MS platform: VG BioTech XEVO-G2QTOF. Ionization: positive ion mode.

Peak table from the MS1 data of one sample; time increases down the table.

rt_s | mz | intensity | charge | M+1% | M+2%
179 | 153.053 | 7.5e2 | - | - | -
180 | 658.164 | 1.1e3 | - | - | -
180 | 158.961 | 1.7e3 | - | - | -
180 | 660.170 | 1.5e3 | - | - | -
180 | 658.154 | 1.1e3 | - | - | -
181 | 130.966 | 6.6e2 | - | - | -
181 | 773.214 | 1.3e3 | - | - | -
181 | 660.161 | 1.0e3 | 1 | 38 | -
181 | 251.139 | 8.3e2 | - | - | -
181 | 388.150 | 6.7e2 | - | - | -
182 | 674.142 | 6.2e2 | - | - | -
182 | 266.159 | 8.1e2 | - | - | -
182 | 773.203 | 6.0e2 | - | - | -
182 | 389.158 | 8.4e2 | - | - | -
182 | 151.074 | 5.9e2 | - | - | -
182 | 130.158 | 7.8e2 | - | - | -
182 | 339.108 | 2.0e3 | 1 | 15 | -
182 | 595.170 | 8.7e2 | - | - | -
182 | 692.162 | 5.7e2 | - | - | -
182 | 165.054 | 1.6e3 | 1 | 13 | -
183 | 472.243 | 8.0e2 | - | - | -
183 | 612.161 | 9.7e2 | 1 | 26 | -
183 | 760.220 | 6.4e2 | - | - | -
183 | 377.064 | 6.3e2 | - | - | -
183 | 165.051 | 1.7e3 | 1 | 12 | -
183 | 251.138 | 7.9e2 | - | - | -
184 | 354.095 | 1.1e3 | - | - | -
184 | 506.206 | 1.0e3 | - | - | -
184 | 309.090 | 9.1e2 | - | - | -
184 | 205.097 | 5.7e2 | - | - | -
184 | 1117.221 | 8.4e2 | - | - | -
184 | 658.149 | 9.4e2 | - | - | -
184 | 251.138 | 6.0e2 | - | - | -
184 | 190.049 | 1.5e3 | - | - | -
184 | 561.111 | 9.1e2 | - | - | -
184 | 736.657 | 1.0e3 | - | - | -
184 | 1117.206 | 1.2e3 | 1 | 30 | -
184 | 135.044 | 6.2e2 | - | - | -
185 | 506.200 | 1.4e3 | - | - | -
185 | 913.709 | 5.5e2 | 2 | 77 | -
185 | 763.114 | 1.2e3 | - | - | -
185 | 337.091 | 2.0e3 | - | - | -
185 | 175.147 | 1.2e3 | - | - | -
185 | 401.164 | 8.3e2 | - | - | -
185 | 913.201 | 8.1e2 | - | - | -
185 | 558.607 | 7.6e2 | - | - | -
185 | 736.157 | 1.5e3 | - | - | -
185 | 515.116 | 8.9e2 | - | - | -
185 | 1117.181 | 5.9e2 | - | - | -
185 | 1116.197 | 1.1e3 | - | - | -
185 | 601.085 | 8.7e2 | - | - | -
185 | 658.150 | 8.7e2 | 1 | 49 | -
186 | 558.110 | 1.2e3 | 2 | 81 | -
186 | 762.109 | 8.5e2 | - | - | -
186 | 707.186 | 8.4e2 | - | - | -
186 | 543.134 | 6.0e2 | - | - | -
186 | 394.060 | 9.6e2 | - | - | -
186 | 169.049 | 7.9e2 | - | - | -
186 | 601.080 | 5.8e2 | - | - | -
186 | 1117.229 | 8.0e2 | - | - | -
186 | 358.204 | 7.1e2 | - | - | -
186 | 551.122 | 6.4e2 | 2 | 55 | -
186 | 601.090 | 6.8e2 | - | - | -
186 | 1116.183 | 6.2e2 | - | - | -
186 | 401.161 | 5.4e2 | - | - | -
186 | 658.154 | 1.3e3 | - | - | -
186 | 251.138 | 7.7e2 | - | - | -
186 | 736.666 | 5.6e2 | - | - | -
187 | 179.033 | 1.3e3 | - | - | -
187 | 295.128 | 1.1e3 | - | - | -
187 | 354.091 | 1.5e3 | - | - | -
187 | 762.111 | 8.5e2 | - | - | -
187 | 560.108 | 1.0e3 | - | - | -
187 | 183.065 | 1.0e3 | - | - | -
187 | 202.121 | 1.3e3 | - | - | -
189 | 365.063 | 8.1e2 | 1 | 14 | -
189 | 388.150 | 6.5e2 | - | - | -
189 | 344.134 | 7.6e2 | - | - | -
189 | 340.194 | 6.9e2 | - | - | -
189 | 595.167 | 1.7e3 | - | - | -
190 | 469.215 | 7.5e2 | - | - | -
190 | 536.255 | 6.0e2 | - | - | -
190 | 251.137 | 5.5e2 | - | - | -
190 | 472.242 | 7.0e2 | - | - | -
190 | 251.139 | 6.3e2 | - | - | -
191 | 393.057 | 5.7e2 | - | - | -
191 | 660.179 | 7.4e2 | - | - | -
191 | 502.254 | 2.0e3 | 1 | 46 | -
192 | 149.095 | 6.2e2 | - | - | -
192 | 427.137 | 1.0e3 | - | - | -
192 | 536.259 | 9.8e2 | 1 | 35 | -
192 | 191.106 | 1.4e3 | - | - | -
193 | 368.112 | 5.6e2 | - | - | -
193 | 131.085 | 1.3e3 | - | - | -
193 | 536.264 | 7.3e2 | - | - | -
193 | 163.078 | 6.7e2 | - | - | -
193 | 158.961 | 1.2e3 | - | - | -
193 | 407.076 | 1.1e3 | - | - | -
193 | 368.110 | 5.7e2 | - | - | -
194 | 127.075 | 1.2e3 | - | - | -
194 | 407.070 | 7.8e2 | - | - | -
194 | 660.167 | 6.7e2 | - | - | -
194 | 195.065 | 1.7e3 | - | - | -
194 | 145.028 | 6.4e2 | - | - | -
194 | 406.167 | 5.8e2 | - | - | -
195 | 757.221 | 2.0e3 | - | - | -
195 | 410.171 | 7.2e2 | - | - | -
195 | 201.163 | 5.5e2 | - | - | -
195 | 279.136 | 1.4e3 | - | - | -
195 | 535.285 | 9.4e2 | 1 | 30 | -
195 | 219.173 | 7.2e2 | - | - | -
195 | 858.217 | 5.9e2 | - | - | -
195 | 217.156 | 7.1e2 | - | - | -
196 | 145.049 | 1.0e3 | - | - | -
196 | 810.321 | 9.9e2 | - | - | -
196 | 631.193 | 9.5e2 | 2 | 53 | -
196 | 535.200 | 6.9e2 | - | - | -
196 | 456.071 | 2.0e3 | - | - | -
196 | 403.159 | 1.2e3 | 1 | 23 | -
196 | 810.350 | 8.9e2 | - | - | -
196 | 121.066 | 7.3e2 | - | - | -
196 | 277.091 | 6.8e2 | - | - | -
196 | 858.240 | 6.5e2 | - | - | -
196 | 535.280 | 6.0e2 | - | - | -
196 | 180.101 | 1.7e3 | 1 | 17 | -
196 | 265.092 | 1.1e3 | - | - | -
196 | 133.049 | 8.7e2 | - | - | -
196 | 205.088 | 8.4e2 | - | - | -
196 | 427.141 | 1.8e3 | - | - | -
196 | 97.028 | 1.2e3 | - | - | -
196 | 697.255 | 7.0e2 | - | - | -
196 | 115.038 | 7.0e2 | - | - | -
196 | 259.081 | 1.7e3 | - | - | -
196 | 443.116 | 8.3e2 | - | - | -
196 | 174.076 | 7.3e2 | - | - | -
196 | 121.064 | 7.1e2 | - | - | -
196 | 264.126 | 6.5e2 | - | - | -
197 | 810.333 | 1.1e3 | 1 | 34 | 23
197 | 127.039 | 8.3e2 | - | - | -
197 | 163.061 | 7.2e2 | - | - | -
197 | 421.189 | 1.5e3 | - | - | -
197 | 410.188 | 7.3e2 | - | - | -
197 | 210.122 | 7.0e2 | - | - | -
197 | 307.011 | 5.8e2 | - | - | -
197 | 457.077 | 1.1e3 | - | - | -
197 | 163.059 | 8.0e2 | - | - | -
197 | 589.199 | 5.6e2 | - | - | -
197 | 296.104 | 7.0e2 | - | - | -
197 | 325.139 | 6.7e2 | - | - | -
197 | 406.166 | 6.8e2 | - | - | -
198 | 191.104 | 6.5e2 | - | - | -
198 | 474.249 | 7.1e2 | - | - | -
198 | 314.070 | 9.9e2 | - | - | -
198 | 532.264 | 7.4e2 | - | - | -
198 | 374.143 | 5.8e2 | - | - | -
198 | 178.058 | 1.3e3 | - | - | -
198 | 251.137 | 6.6e2 | - | - | -
198 | 534.285 | 6.3e2 | - | - | -
198 | 474.256 | 6.2e2 | - | - | -
199 | 395.072 | 9.9e2 | - | - | -
199 | 626.306 | 5.8e2 | - | - | -
199 | 608.289 | 8.6e2 | - | - | -
199 | 295.099 | 5.6e2 | - | - | -
199 | 111.020 | 5.4e2 | - | - | -
200 | 308.198 | 7.2e2 | - | - | -
200 | 498.224 | 1.1e3 | - | - | -
200 | 355.105 | 7.3e2 | - | - | -
200 | 351.161 | 5.4e2 | 1 | 32 | -
200 | 351.158 | 6.2e2 | - | - | -
201 | 500.231 | 7.1e2 | - | - | -
201 | 248.091 | 7.5e2 | - | - | -
201 | 407.145 | 7.5e2 | - | - | -
201 | 498.221 | 6.9e2 | - | - | -
201 | 307.090 | 6.6e2 | - | - | -
202 | 532.263 | 7.5e2 | - | - | -
202 | 167.107 | 6.1e2 | - | - | -
202 | 191.106 | 1.1e3 | 1 | 11 | -
202 | 427.133 | 6.5e2 | - | - | -
202 | 393.061 | 6.1e2 | - | - | -
202 | 407.138 | 1.2e3 | 1 | 22 | -
202 | 158.961 | 1.3e3 | - | - | -
202 | 197.117 | 1.0e3 | - | - | -
202 | 175.147 | 9.4e2 | 1 | 16 | -
202 | 520.262 | 6.1e2 | 1 | 38 | -
203 | 536.261 | 1.8e3 | - | - | -
203 | 391.037 | 7.6e2 | - | - | -
203 | 307.093 | 6.3e2 | - | - | -
203 | 506.275 | 8.2e2 | - | - | -
203 | 407.138 | 8.4e2 | - | - | -
203 | 624.285 | 1.4e3 | 1 | 41 | -
203 | 606.267 | 7.2e2 | - | - | -
203 | 762.116 | 8.3e2 | - | - | -
203 | 193.052 | 5.9e2 | - | - | -
203 | 394.060 | 5.8e2 | - | - | -
203 | 559.117 | 6.9e2 | - | - | -
203 | 760.102 | 6.7e2 | 1 | 73 | -
204 | 209.154 | 2.1e3 | - | - | -
204 | 193.070 | 1.8e3 | - | - | -
204 | 449.041 | 1.2e3 | 1 | 23 | -
204 | 129.054 | 5.9e2 | - | - | -
